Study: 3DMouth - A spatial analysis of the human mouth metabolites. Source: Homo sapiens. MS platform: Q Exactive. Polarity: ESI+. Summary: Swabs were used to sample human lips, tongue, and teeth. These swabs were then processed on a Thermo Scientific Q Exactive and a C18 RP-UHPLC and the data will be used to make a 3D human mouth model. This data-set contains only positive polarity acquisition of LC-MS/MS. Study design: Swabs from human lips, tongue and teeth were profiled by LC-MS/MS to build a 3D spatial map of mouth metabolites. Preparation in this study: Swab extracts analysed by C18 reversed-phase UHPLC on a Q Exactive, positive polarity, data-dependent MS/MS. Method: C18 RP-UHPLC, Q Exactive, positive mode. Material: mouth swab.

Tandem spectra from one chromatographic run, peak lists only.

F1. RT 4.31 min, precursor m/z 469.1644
[109.486]=49
[154.355]=50
[469.165]=999

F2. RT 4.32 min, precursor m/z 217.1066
[83.050]=135
[83.086]=38
[85.065]=45
[87.044]=31
[89.024]=30
[89.060]=89
[101.060]=115
[111.044]=492
[112.048]=48
[113.060]=26
[127.076]=40
[129.055]=204
[155.070]=999
[156.073]=109
[172.133]=31
[173.081]=708
[174.084]=64
[194.943]=21
[198.221]=20
[199.097]=90
[217.107]=704

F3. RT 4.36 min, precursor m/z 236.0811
[83.050]=81
[101.061]=197
[111.046]=199
[124.048]=64
[155.070]=967
[159.069]=81
[163.028]=490
[172.059]=73
[173.084]=291
[177.056]=78
[178.125]=618
[181.064]=65
[183.914]=67
[191.062]=59
[193.100]=283
[201.926]=218
[203.941]=155
[213.922]=653
[214.086]=324
[217.109]=78
[231.937]=78
[236.081]=999

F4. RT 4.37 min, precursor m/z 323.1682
[83.050]=25
[89.061]=27
[101.061]=65
[111.044]=290
[129.056]=122
[155.070]=532
[156.076]=51
[173.081]=650
[174.086]=60
[199.097]=102
[217.107]=999
[218.110]=171
[261.137]=61

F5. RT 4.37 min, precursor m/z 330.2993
[91.926]=22
[99.081]=140
[186.224]=33
[198.223]=17
[203.109]=31
[284.300]=85
[330.300]=999

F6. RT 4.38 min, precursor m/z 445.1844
[83.050]=47
[111.046]=45
[119.086]=999
[120.089]=90
[129.056]=25
[133.065]=442
[135.082]=41
[147.067]=68
[149.060]=111
[155.072]=52

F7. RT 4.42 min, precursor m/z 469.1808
[130.120]=36
[133.066]=169
[284.252]=33
[319.121]=54
[335.868]=34
[342.665]=38
[417.036]=43
[451.180]=50
[452.182]=44
[469.178]=999

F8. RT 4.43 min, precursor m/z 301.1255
[87.046]=22
[95.087]=15
[155.072]=19
[225.922]=16
[301.126]=999

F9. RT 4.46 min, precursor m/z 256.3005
[81.071]=15
[84.960]=96
[89.061]=12
[95.087]=12
[102.971]=17
[121.893]=12
[128.145]=12
[140.068]=464
[141.073]=16
[144.175]=141
[158.929]=27
[176.941]=80
[188.094]=15
[194.949]=35
[204.934]=90
[209.253]=13
[214.919]=18
[222.947]=46
[232.928]=168
[240.199]=14
[250.939]=136
[256.300]=999

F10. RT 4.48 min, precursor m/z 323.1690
[83.050]=29
[89.061]=51
[101.061]=45
[111.044]=313
[129.055]=100
[155.070]=422
[156.076]=28
[173.081]=558
[174.087]=61
[199.096]=91
[217.107]=999
[218.111]=135
[261.137]=60

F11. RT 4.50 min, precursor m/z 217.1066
[83.050]=160
[83.086]=37
[85.065]=32
[87.044]=39
[89.024]=32
[89.060]=84
[101.060]=143
[111.044]=555
[112.047]=46
[113.060]=25
[127.076]=58
[129.055]=243
[130.058]=28
[155.070]=999
[156.073]=119
[172.133]=37
[173.081]=719
[174.084]=83
[198.221]=22
[199.096]=93
[217.107]=710

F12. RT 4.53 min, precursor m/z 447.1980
[105.071]=21
[111.045]=24
[119.086]=211
[133.065]=999
[134.070]=116
[151.077]=60
[155.071]=103
[447.192]=21
